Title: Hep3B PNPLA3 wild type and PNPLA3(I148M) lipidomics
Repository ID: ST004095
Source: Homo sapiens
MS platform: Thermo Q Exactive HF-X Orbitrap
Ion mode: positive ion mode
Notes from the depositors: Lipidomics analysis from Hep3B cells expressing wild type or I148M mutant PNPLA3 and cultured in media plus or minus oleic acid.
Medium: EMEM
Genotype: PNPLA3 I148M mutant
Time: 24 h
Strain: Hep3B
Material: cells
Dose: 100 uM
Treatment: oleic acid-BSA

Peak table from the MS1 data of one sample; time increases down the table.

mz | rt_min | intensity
708.5450 | 11.46 | 1.4e6
739.6513 | 11.46 | 6.9e5
1569.1680 | 11.47 | 4.8e6
784.6519 | 11.47 | 3.9e6
723.5105 | 11.47 | 3.4e6
651.5347 | 11.47 | 2.8e6
214.4752 | 11.47 | 2.3e6
1577.1333 | 11.47 | 2.3e6
1572.1100 | 11.47 | 1.6e6
810.5254 | 11.47 | 1.6e6
796.5245 | 11.47 | 1.6e6
1476.0905 | 11.47 | 1.3e6
771.5133 | 11.47 | 1.3e6
1564.1175 | 11.47 | 7.2e5
1504.0526 | 11.48 | 1.0e6
780.5908 | 11.48 | 9.4e5
703.5407 | 11.48 | 8.6e5
791.0492 | 11.50 | 4.2e6
778.1986 | 11.50 | 3.8e6
779.1899 | 11.50 | 2.0e6
792.0656 | 11.50 | 1.9e6
738.5048 | 11.50 | 1.4e6
784.9895 | 11.50 | 1.2e6
1448.0569 | 11.50 | 1.2e6
731.5407 | 11.50 | 8.2e5
1568.1638 | 11.51 | 5.6e6
724.5140 | 11.51 | 2.3e6
644.4939 | 11.51 | 1.1e6
731.6055 | 11.53 | 3.7e6
739.5720 | 11.53 | 1.5e6
795.5790 | 11.53 | 1.2e6
784.1874 | 11.53 | 1.0e6
438.3784 | 11.53 | 6.9e5
784.5169 | 11.54 | 4.3e6
822.5411 | 11.54 | 2.4e6
828.6227 | 11.54 | 1.6e6
339.2892 | 11.54 | 1.4e6
880.5901 | 11.54 | 1.2e6
282.2788 | 11.54 | 7.9e5
707.4907 | 11.54 | 7.4e5
688.5197 | 11.54 | 6.8e5
1501.1016 | 11.56 | 3.8e6
1533.1097 | 11.56 | 1.9e6
1559.1220 | 11.56 | 1.6e6
1459.0566 | 11.56 | 1.0e6
1522.0902 | 11.56 | 6.9e5
1527.1200 | 11.57 | 5.0e6
797.5298 | 11.57 | 2.3e6
1508.0770 | 11.59 | 1.8e6
847.6030 | 11.59 | 8.7e5
1596.1182 | 11.59 | 6.6e5
1484.0675 | 11.60 | 5.0e6
770.5702 | 11.60 | 3.0e6
656.5241 | 11.60 | 2.7e6
1530.0697 | 11.60 | 1.6e6
736.6567 | 11.60 | 1.2e6
748.4932 | 11.60 | 1.1e6
1458.0541 | 11.60 | 1.0e6
803.5620 | 11.60 | 9.6e5
802.6034 | 11.60 | 9.2e5
1520.0867 | 11.60 | 8.3e5
720.5927 | 11.60 | 7.1e5
764.5206 | 11.62 | 4.6e6
790.5804 | 11.62 | 2.8e6
1491.0559 | 11.62 | 1.1e6
757.5565 | 11.62 | 8.4e5
820.5847 | 11.63 | 7.1e6
846.5997 | 11.63 | 1.6e6
834.5273 | 11.63 | 1.5e6
1506.0779 | 11.63 | 7.6e5
797.5883 | 11.65 | 6.4e6
816.5911 | 11.65 | 2.6e6
802.5597 | 11.65 | 1.6e6
728.5224 | 11.65 | 1.3e6
770.5087 | 11.65 | 1.1e6
653.5498 | 11.65 | 8.4e5
672.5246 | 11.65 | 7.7e5
684.6111 | 11.66 | 7.4e5
723.5991 | 11.66 | 7.2e5
805.5571 | 11.68 | 2.3e6
1496.1479 | 11.68 | 1.6e6
666.6586 | 11.68 | 9.6e5
668.6177 | 11.68 | 6.5e5
690.5417 | 11.69 | 2.6e6
1478.1159 | 11.69 | 1.0e6
1511.1759 | 11.71 | 3.1e6
1504.1339 | 11.71 | 1.3e6
804.5527 | 11.72 | 4.5e6
214.4755 | 11.72 | 1.8e6
1497.1510 | 11.72 | 1.1e6
780.5906 | 11.72 | 8.6e5
791.5717 | 11.74 | 3.5e6
751.5996 | 11.74 | 2.5e6
1473.1577 | 11.74 | 1.4e6
1485.1602 | 11.74 | 1.3e6
753.9823 | 11.74 | 8.4e5
1536.1838 | 11.74 | 7.0e5
1506.2210 | 11.75 | 7.3e6
826.5594 | 11.75 | 3.0e6
765.1044 | 11.75 | 1.0e6
1537.1933 | 11.76 | 4.1e6
753.2338 | 11.76 | 1.1e6
1541.1485 | 11.76 | 8.6e5
753.6931 | 11.78 | 6.3e6
1499.1749 | 11.78 | 4.7e6
759.7009 | 11.78 | 3.9e6
760.7159 | 11.78 | 1.6e6
747.6507 | 11.78 | 1.1e6
302.7927 | 11.78 | 8.6e5
837.5643 | 11.78 | 7.4e5
1540.2007 | 11.78 | 7.2e5
1555.1493 | 11.78 | 7.1e5
753.6762 | 11.79 | 6.6e6
753.7158 | 11.79 | 2.2e6
784.6504 | 11.79 | 1.9e6
797.6503 | 11.79 | 1.4e6
682.5398 | 11.79 | 1.4e6
1561.1840 | 11.79 | 1.4e6
1498.1629 | 11.79 | 8.3e5
852.5733 | 11.79 | 6.4e5
792.0666 | 11.79 | 6.2e5
1052.7089 | 11.81 | 5.2e6
861.6202 | 11.81 | 1.7e6
752.5749 | 11.81 | 1.5e6
754.0033 | 11.81 | 1.1e6
837.6104 | 11.81 | 1.0e6
779.1909 | 11.81 | 6.4e5
1530.1477 | 11.82 | 1.9e6
831.5700 | 11.82 | 1.2e6
1069.7367 | 11.82 | 7.5e5
1560.1740 | 11.82 | 7.0e5
1495.1414 | 11.84 | 2.1e6
743.6046 | 11.84 | 1.8e6
843.5828 | 11.84 | 1.0e6
761.0831 | 11.84 | 9.5e5
741.6303 | 11.84 | 7.1e5
1464.1760 | 11.84 | 6.6e5
860.6168 | 11.85 | 2.7e6
1492.1308 | 11.85 | 1.2e6
856.5810 | 11.85 | 8.6e5
768.5888 | 11.85 | 7.3e5
1457.1298 | 11.85 | 6.4e5
740.6380 | 11.87 | 1.4e6
710.5605 | 11.87 | 1.3e6
1564.2142 | 11.87 | 8.7e5
778.5700 | 11.87 | 5.8e5
749.5790 | 11.88 | 7.4e6
794.5960 | 11.88 | 1.7e6
570.5468 | 11.88 | 1.7e6
1518.1433 | 11.88 | 1.4e6
765.5238 | 11.88 | 9.1e5
1489.1016 | 11.88 | 8.8e5
844.5836 | 11.88 | 6.8e5
818.6050 | 11.90 | 2.7e6
563.5032 | 11.90 | 1.5e6
1557.1664 | 11.90 | 1.4e6
788.5962 | 11.90 | 7.7e5
339.2892 | 11.91 | 4.9e6
367.3204 | 11.91 | 2.9e6
1519.1468 | 11.91 | 2.4e6
341.3049 | 11.91 | 2.1e6
807.6372 | 11.91 | 2.0e6
1525.1920 | 11.91 | 1.2e6
1576.1293 | 11.91 | 1.2e6
1508.0689 | 11.91 | 1.1e6
1551.1205 | 11.91 | 9.0e5
744.6077 | 11.91 | 6.4e5
817.3890 | 11.91 | 5.7e5
767.5778 | 11.93 | 6.7e6
820.6088 | 11.93 | 4.6e6
803.5784 | 11.93 | 2.0e6
777.5636 | 11.93 | 1.1e6
602.5225 | 11.93 | 9.8e5
1539.1136 | 11.94 | 1.6e6
1512.0972 | 11.94 | 1.1e6
854.6369 | 11.94 | 6.1e5
652.5380 | 11.94 | 5.9e5
703.6559 | 11.94 | 5.1e5
625.5187 | 11.96 | 5.2e6
1514.1136 | 11.96 | 2.0e6
1552.1269 | 11.96 | 1.5e6
788.5146 | 11.96 | 1.4e6
1532.0673 | 11.96 | 1.1e6
911.5632 | 11.96 | 7.2e5
832.5826 | 11.97 | 7.3e6
889.5799 | 11.97 | 3.3e6
1534.0839 | 11.97 | 1.9e6
1556.1636 | 11.97 | 1.5e6
1577.1344 | 11.97 | 1.3e6
808.6311 | 11.97 | 7.3e5
1582.1787 | 11.97 | 7.1e5
930.6061 | 11.97 | 7.1e5
527.4347 | 11.97 | 5.1e5
818.5677 | 11.98 | 4.2e6
651.5343 | 11.98 | 1.5e6
1550.1166 | 11.98 | 1.2e6
1545.1602 | 11.98 | 7.3e5
814.5339 | 11.98 | 6.5e5
1521.1582 | 12.00 | 1.8e6
1515.1187 | 12.00 | 1.5e6
